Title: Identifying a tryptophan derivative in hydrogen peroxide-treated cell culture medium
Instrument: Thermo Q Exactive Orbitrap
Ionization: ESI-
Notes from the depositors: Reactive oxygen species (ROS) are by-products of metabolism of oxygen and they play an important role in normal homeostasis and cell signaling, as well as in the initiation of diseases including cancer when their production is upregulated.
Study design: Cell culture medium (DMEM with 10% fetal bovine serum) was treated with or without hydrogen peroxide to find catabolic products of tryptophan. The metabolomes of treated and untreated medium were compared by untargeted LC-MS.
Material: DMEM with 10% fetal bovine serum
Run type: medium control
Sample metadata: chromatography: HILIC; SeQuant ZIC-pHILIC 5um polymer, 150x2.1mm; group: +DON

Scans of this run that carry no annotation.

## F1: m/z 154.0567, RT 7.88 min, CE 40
(80.9934,98%)
(105.0487,100%)
(132.1245,90%)

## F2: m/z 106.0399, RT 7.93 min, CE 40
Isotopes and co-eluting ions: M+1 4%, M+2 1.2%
(51.5138,14%)
(62.6559,13%)
(65.0132,100%)
(74.1776,13%)
(87.8482,13%)
(100.1900,14%)

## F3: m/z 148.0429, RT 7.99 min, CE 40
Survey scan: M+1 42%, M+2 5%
(62.6790,100%)
(122.4953,69%)
(126.6530,99%)

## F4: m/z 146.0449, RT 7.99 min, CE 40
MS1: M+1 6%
(74.0239,100%)
(116.0336,35%)

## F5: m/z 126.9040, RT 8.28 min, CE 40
(50.9819,3%)
(69.1632,3%)
(75.1023,3%)
(88.3872,4%)
(94.3383,3%)
(100.5676,4%)
(115.3428,3%)
(115.4528,3%)
(126.9040,100%)

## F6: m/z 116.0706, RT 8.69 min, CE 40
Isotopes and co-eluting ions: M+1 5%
(61.3384,17%)
(94.0426,18%)
(116.0706,100%)

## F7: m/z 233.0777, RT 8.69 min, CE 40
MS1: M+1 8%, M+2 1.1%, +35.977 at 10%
(51.0456,20%)
(214.2471,19%)
(215.0973,21%)
(218.7802,100%)

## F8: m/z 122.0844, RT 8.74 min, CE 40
(53.2062,22%)
(54.7388,17%)
(58.8700,19%)
(65.9108,20%)
(79.4444,16%)
(122.0846,100%)

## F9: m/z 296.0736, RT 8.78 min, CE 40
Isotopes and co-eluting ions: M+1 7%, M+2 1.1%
(56.5664,19%)
(66.8377,19%)
(69.8103,18%)
(73.7664,17%)
(100.3608,17%)
(125.8429,19%)
(133.8888,17%)
(141.2532,16%)
(170.2352,20%)
(217.3924,100%)
(217.4177,38%)

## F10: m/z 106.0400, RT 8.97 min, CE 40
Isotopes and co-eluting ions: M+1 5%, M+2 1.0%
(64.0180,19%)
(64.0864,8%)
(65.0131,15%)
(106.0399,100%)

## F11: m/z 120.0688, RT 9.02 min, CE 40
(59.7495,14%)
(63.5838,16%)
(78.2928,18%)
(96.1452,15%)
(99.0009,15%)
(120.0686,100%)

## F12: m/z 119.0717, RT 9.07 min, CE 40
(58.6534,12%)
(74.8479,14%)
(81.0768,12%)
(88.3863,13%)
(95.7191,14%)
(119.0719,100%)

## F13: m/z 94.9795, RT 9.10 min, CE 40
(76.9688,100%)
(94.9795,48%)

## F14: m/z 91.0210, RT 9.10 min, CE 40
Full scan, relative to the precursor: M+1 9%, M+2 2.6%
(59.9663,30%)
(74.9895,100%)
(91.0209,12%)

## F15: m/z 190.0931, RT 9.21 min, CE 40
(71.0238,7%)
(75.0116,24%)
(99.0534,21%)
(127.0758,34%)
(133.8853,11%)
(135.9424,7%)
(172.0698,64%)
(190.0932,100%)

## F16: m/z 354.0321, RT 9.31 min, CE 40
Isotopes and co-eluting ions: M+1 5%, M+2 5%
(117.0546,91%)
(187.0008,96%)
(226.2661,100%)
(249.0812,99%)
(263.1570,97%)
(282.0977,99%)

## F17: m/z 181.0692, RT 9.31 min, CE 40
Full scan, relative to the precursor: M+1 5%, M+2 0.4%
(87.9906,22%)
(120.0521,33%)
(120.9526,21%)
(130.1042,26%)
(164.0429,54%)
(181.0696,100%)

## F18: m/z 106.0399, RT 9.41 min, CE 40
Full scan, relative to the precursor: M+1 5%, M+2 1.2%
(62.7407,18%)
(65.0133,100%)
(69.8874,23%)
(83.6443,17%)
(85.8691,18%)
(100.5625,23%)

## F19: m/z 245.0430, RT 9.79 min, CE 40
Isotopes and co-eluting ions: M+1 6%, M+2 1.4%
(51.3077,18%)
(86.6092,20%)
(100.3581,22%)
(113.2476,28%)
(143.4901,21%)
(149.0545,22%)
(187.0056,22%)
(192.5025,19%)
(218.4798,100%)

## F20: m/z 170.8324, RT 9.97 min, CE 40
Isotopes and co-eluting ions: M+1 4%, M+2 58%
(59.9196,5%)
(89.9947,4%)
(144.8769,4%)
(157.1324,5%)
(170.8324,100%)

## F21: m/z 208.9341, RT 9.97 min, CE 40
(58.6901,87%)
(61.4853,73%)
(61.5522,78%)
(65.5757,72%)
(75.5766,87%)
(80.0009,90%)
(105.7130,88%)
(133.8921,100%)

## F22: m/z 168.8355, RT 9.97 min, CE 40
(56.9982,7%)
(85.4941,8%)
(137.7345,7%)
(161.3460,7%)
(168.8357,100%)

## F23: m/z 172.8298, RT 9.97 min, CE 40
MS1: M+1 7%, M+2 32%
(53.0682,6%)
(56.3917,10%)
(56.6000,7%)
(66.6441,8%)
(105.3301,7%)
(154.9464,17%)
(172.8299,100%)

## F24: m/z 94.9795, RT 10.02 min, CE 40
(54.3268,87%)
(55.8249,70%)
(73.0872,75%)
(78.9657,100%)

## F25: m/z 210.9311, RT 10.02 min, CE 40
(62.9632,45%)
(78.9577,100%)
(140.1852,31%)

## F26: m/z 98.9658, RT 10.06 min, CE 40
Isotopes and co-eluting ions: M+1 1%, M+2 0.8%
(54.8630,91%)
(63.3645,85%)
(63.7474,86%)
(72.4097,95%)
(76.3473,100%)
(78.2934,91%)
(93.6284,94%)

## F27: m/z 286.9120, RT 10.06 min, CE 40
(53.4649,18%)
(69.8373,18%)
(88.3880,19%)
(96.3266,17%)
(100.6095,17%)
(128.7830,17%)
(131.7007,17%)
(135.0391,21%)
(141.8521,19%)
(217.5683,100%)

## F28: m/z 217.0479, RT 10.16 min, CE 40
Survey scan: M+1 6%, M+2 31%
(69.8411,63%)
(99.8910,70%)
(181.0709,100%)
(203.4843,70%)

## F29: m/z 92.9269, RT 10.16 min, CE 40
(50.0497,58%)
(64.3568,62%)
(82.3900,58%)
(92.9269,100%)

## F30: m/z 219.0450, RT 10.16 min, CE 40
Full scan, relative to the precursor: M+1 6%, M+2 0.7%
(54.3799,97%)
(63.3500,100%)
(79.1312,83%)
